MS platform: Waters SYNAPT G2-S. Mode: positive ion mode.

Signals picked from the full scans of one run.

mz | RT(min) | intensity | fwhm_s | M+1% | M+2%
121.065 | 2.05 | 1.8e3 | 49 | - | -
367.099 | 2.05 | 1.7e3 | 34 | - | -
378.081 | 2.05 | 1.4e3 | 29 | - | -
278.102 | 2.05 | 1.4e3 | 44 | - | -
133.065 | 2.05 | 1.3e3 | 70 | - | -
131.086 | 2.05 | 1.0e3 | 90 | - | -
247.095 | 2.13 | 1.7e3 | 46 | - | -
107.086 | 2.13 | 1.7e3 | 58 | - | -
415.156 | 2.13 | 1.5e3 | 29 | - | -
121.102 | 2.19 | 1.9e3 | 54 | - | -
443.151 | 2.19 | 1.7e3 | 49 | - | -
453.099 | 2.27 | 2.0e3 | 33 | - | -
421.110 | 2.33 | 2.0e3 | 54 | - | -
325.161 | 2.33 | 1.3e3 | 69 | - | -
328.118 | 2.33 | 1.3e3 | 29 | - | -
283.151 | 2.41 | 1.7e3 | 29 | - | -
195.100 | 2.41 | 1.5e3 | 25 | - | -
124.008 | 2.41 | 1.5e3 | 24 | - | -
351.141 | 2.41 | 1.3e3 | 37 | - | -
135.117 | 2.47 | 1.9e3 | 34 | - | -
253.105 | 2.47 | 1.7e3 | 32 | - | -
453.171 | 2.47 | 1.5e3 | 29 | - | -
291.121 | 2.47 | 1.3e3 | 29 | - | -
203.070 | 2.47 | 1.2e3 | 85 | - | -
337.163 | 2.47 | 1.1e3 | 36 | - | -
428.159 | 2.47 | 1.1e3 | 64 | - | -
245.078 | 2.47 | 9.8e2 | 36 | - | -
237.110 | 2.47 | 8.5e2 | 64 | - | -
355.100 | 2.53 | 1.7e3 | 29 | - | -
339.180 | 2.53 | 1.7e3 | 24 | - | -
355.172 | 2.53 | 1.4e3 | 42 | - | -
277.106 | 2.53 | 1.3e3 | 20 | - | -
159.117 | 2.53 | 1.1e3 | 74 | - | -
263.126 | 2.53 | 8.0e2 | 29 | - | -
277.141 | 2.53 | 6.8e2 | 32 | - | -
298.071 | 2.61 | 1.9e3 | 15 | - | -
471.183 | 2.61 | 1.6e3 | 20 | - | -
148.040 | 2.61 | 1.5e3 | 29 | - | -
331.231 | 2.61 | 1.1e3 | 17 | - | -
201.164 | 2.61 | 7.5e2 | 52 | - | -
409.109 | 2.67 | 1.5e3 | 17 | - | -
109.065 | 2.67 | 1.5e3 | 66 | - | -
201.956 | 2.67 | 1.3e3 | 125 | - | -
439.124 | 2.67 | 1.3e3 | 32 | - | -
238.108 | 2.67 | 7.6e2 | 37 | - | -
219.101 | 2.67 | 7.5e2 | 65 | - | -
489.193 | 2.75 | 1.8e3 | 37 | - | -
297.129 | 2.75 | 1.5e3 | 57 | - | -
164.071 | 2.75 | 1.0e3 | 17 | - | -
481.135 | 2.81 | 1.6e3 | 29 | - | -
163.112 | 2.81 | 1.4e3 | 37 | - | -
194.002 | 2.81 | 1.1e3 | 24 | - | -
239.059 | 2.89 | 1.3e3 | 25 | - | -
409.183 | 2.89 | 1.3e3 | 33 | - | -
451.158 | 2.89 | 9.4e2 | 42 | - | -
414.268 | 2.89 | 5.9e2 | 93 | - | -
189.091 | 2.95 | 1.8e3 | 20 | - | -
161.096 | 2.95 | 1.7e3 | 17 | - | -
234.084 | 2.95 | 7.9e2 | 40 | - | -
357.188 | 2.95 | 7.0e2 | 20 | - | -
463.119 | 2.95 | 6.5e2 | 29 | - | -
179.107 | 2.95 | 5.7e2 | 52 | - | -
379.172 | 2.95 | 5.0e2 | 20 | - | -
414.062 | 2.95 | 4.5e2 | 29 | - | -
201.125 | 3.00 | 1.5e3 | 45 | - | -
492.185 | 3.00 | 9.4e2 | 32 | - | -
327.141 | 3.00 | 7.2e2 | 48 | - | -
182.058 | 3.00 | 6.5e2 | 53 | - | -
217.122 | 3.00 | 4.7e2 | 40 | - | -
332.151 | 3.08 | 1.5e3 | 28 | - | -
138.964 | 3.08 | 7.4e2 | 181 | - | -
203.143 | 3.08 | 3.6e2 | 17 | - | -
465.171 | 3.14 | 1.5e3 | 49 | - | -
319.132 | 3.14 | 1.4e3 | 33 | - | -
337.090 | 3.22 | 1.3e3 | 20 | - | -
421.147 | 3.22 | 1.2e3 | 32 | - | -
275.091 | 3.22 | 6.9e2 | 53 | - | -
214.986 | 3.22 | 5.0e2 | 52 | - | -
297.167 | 3.28 | 1.5e3 | 28 | - | -
207.069 | 3.28 | 1.4e3 | 24 | - | -
448.253 | 3.28 | 8.4e2 | 20 | - | -
397.143 | 3.28 | 6.4e2 | 20 | - | -
279.157 | 3.28 | 5.3e2 | 40 | - | -
131.951 | 3.28 | 3.9e2 | 28 | - | -
229.141 | 3.36 | 1.7e3 | 25 | - | -
225.044 | 3.36 | 1.4e3 | 20 | - | -
261.110 | 3.36 | 4.8e2 | 45 | - | -
193.918 | 3.36 | 4.1e2 | 33 | - | -
447.197 | 3.42 | 1.9e3 | 32 | - | -
117.070 | 3.42 | 1.2e3 | 20 | - | -
116.976 | 3.42 | 4.4e2 | 157 | - | -
129.067 | 3.48 | 2.0e3 | 17 | - | -
185.024 | 3.48 | 1.7e3 | 12 | - | -
307.152 | 3.48 | 1.6e3 | 20 | - | -
250.112 | 3.48 | 8.9e2 | 23 | - | -
283.154 | 3.48 | 7.9e2 | 20 | - | -
113.987 | 3.56 | 2.0e3 | 28 | - | -
183.101 | 3.56 | 1.2e3 | 15 | - | -
195.101 | 3.56 | 9.8e2 | 24 | - | -
507.242 | 3.56 | 7.9e2 | 20 | - | -
158.962 | 3.56 | 6.6e2 | 45 | - | -
285.129 | 3.56 | 5.1e2 | 40 | - | -
209.928 | 3.56 | 4.7e2 | 40 | - | -
387.163 | 3.61 | 1.8e3 | 28 | - | -
231.101 | 3.61 | 1.7e3 | 37 | - | -
323.081 | 3.61 | 1.6e3 | 17 | - | -
229.082 | 3.61 | 1.4e3 | 20 | - | -
167.107 | 3.61 | 1.3e3 | 28 | - | -
189.092 | 3.61 | 1.3e3 | 21 | - | -
505.128 | 3.61 | 9.6e2 | 28 | - | -
267.158 | 3.61 | 7.6e2 | 45 | - | -
153.056 | 3.61 | 6.5e2 | 17 | - | -
115.040 | 3.61 | 5.4e2 | 33 | - | -
165.055 | 3.69 | 1.3e3 | 32 | - | -
136.932 | 3.69 | 1.2e3 | 201 | - | -
413.177 | 3.69 | 5.5e2 | 37 | - | -
286.921 | 3.69 | 5.5e2 | 53 | - | -
110.009 | 3.69 | 5.4e2 | 93 | - | -
213.023 | 3.75 | 1.7e3 | 16 | - | -
321.169 | 3.75 | 4.0e2 | 23 | - | -
139.112 | 3.75 | 3.8e2 | 28 | - | -
423.128 | 3.83 | 1.8e3 | 43 | - | -
358.222 | 3.83 | 1.7e3 | 28 | - | -
205.085 | 3.83 | 1.2e3 | 20 | - | -
277.142 | 3.83 | 6.6e2 | 60 | - | -
266.108 | 3.83 | 6.4e2 | 28 | - | -
269.911 | 3.83 | 5.9e2 | 52 | - | -
293.101 | 3.83 | 4.4e2 | 20 | - | -
222.959 | 3.83 | 3.4e2 | 45 | - | -
220.112 | 3.83 | 2.9e2 | 32 | - | -
399.162 | 3.89 | 1.9e3 | 32 | - | -
215.127 | 3.95 | 1.9e3 | 20 | - | -
331.114 | 3.95 | 9.6e2 | 20 | - | -
287.086 | 3.95 | 7.4e2 | 32 | - | -
281.070 | 3.95 | 5.9e2 | 23 | - | -
237.935 | 3.95 | 5.2e2 | 40 | - | -
133.065 | 4.03 | 1.5e3 | 32 | - | -
221.115 | 4.03 | 1.4e3 | 28 | - | -
182.059 | 4.03 | 1.3e3 | 25 | - | -
291.120 | 4.03 | 1.1e3 | 35 | - | -
435.126 | 4.03 | 8.6e2 | 28 | - | -
233.116 | 4.08 | 1.5e3 | 17 | - | -
469.170 | 4.08 | 1.2e3 | 25 | - | -
351.142 | 4.16 | 1.9e3 | 24 | - | -
109.102 | 4.16 | 1.8e3 | 25 | - | -
181.122 | 4.16 | 1.7e3 | 35 | - | -
237.148 | 4.16 | 1.5e3 | 25 | - | -
115.055 | 4.16 | 1.5e3 | 17 | - | -
232.997 | 4.16 | 1.4e3 | 37 | - | -
175.112 | 4.16 | 1.4e3 | 32 | - | -
309.131 | 4.16 | 1.4e3 | 33 | - | -
151.112 | 4.16 | 1.2e3 | 25 | - | -
499.215 | 4.16 | 9.7e2 | 21 | - | -
367.104 | 4.16 | 7.6e2 | 41 | - | -
110.976 | 4.16 | 7.5e2 | 44 | - | -
196.976 | 4.16 | 6.9e2 | 68 | - | -
309.169 | 4.16 | 5.5e2 | 53 | - | -
175.148 | 4.16 | 5.2e2 | 25 | - | -
209.116 | 4.22 | 1.6e3 | 25 | - | -
146.059 | 4.22 | 8.8e2 | 25 | - | -
317.135 | 4.22 | 5.4e2 | 77 | - | -
387.162 | 4.30 | 1.8e3 | 20 | - | -
187.127 | 4.30 | 3.2e2 | 61 | - | -
195.138 | 4.36 | 1.8e3 | 25 | - | -
203.070 | 4.36 | 1.8e3 | 12 | - | -
301.161 | 4.36 | 1.6e3 | 24 | - | -
370.106 | 4.36 | 1.3e3 | 20 | - | -
273.111 | 4.36 | 1.0e3 | 28 | - | -
137.060 | 4.36 | 6.4e2 | 73 | - | -
225.080 | 4.36 | 4.5e2 | 37 | - | -
124.956 | 4.36 | 4.3e2 | 88 | - | -
453.104 | 4.42 | 1.7e3 | 23 | - | -
163.076 | 4.42 | 1.6e3 | 15 | - | -
211.133 | 4.42 | 1.3e3 | 15 | - | -
181.086 | 4.42 | 1.2e3 | 12 | - | -
202.047 | 4.42 | 7.7e2 | 25 | - | -
113.940 | 4.42 | 5.7e2 | 57 | - | -
277.142 | 4.42 | 4.7e2 | 28 | - | -
158.962 | 4.50 | 9.9e2 | 124 | - | -
453.174 | 4.50 | 5.5e2 | 41 | - | -
247.094 | 4.50 | 4.7e2 | 15 | - | -
247.890 | 4.50 | 4.1e2 | 37 | - | -
214.986 | 4.50 | 3.2e2 | 35 | - | -
291.121 | 4.56 | 1.4e3 | 16 | - | -
269.911 | 4.56 | 8.6e2 | 72 | - | -
159.957 | 4.56 | 8.4e2 | 166 | - | -
438.093 | 4.56 | 6.1e2 | 36 | - | -
179.064 | 4.56 | 5.8e2 | 124 | - | -
318.228 | 4.56 | 4.4e2 | 23 | - | -
229.142 | 4.64 | 1.2e3 | 50 | - | -
192.949 | 4.64 | 9.6e2 | 174 | - | -
181.074 | 4.64 | 3.4e2 | 20 | - | -
188.938 | 4.64 | 3.0e2 | 71 | - | -
273.165 | 4.64 | 2.3e2 | 20 | - | -
457.204 | 4.69 | 1.6e3 | 60 | - | -
121.065 | 4.69 | 1.1e3 | 20 | - | -
179.991 | 4.69 | 7.4e2 | 81 | - | -
279.120 | 4.69 | 5.3e2 | 16 | - | -
239.957 | 4.69 | 5.1e2 | 68 | - | -
139.007 | 4.69 | 3.4e2 | 81 | - | -
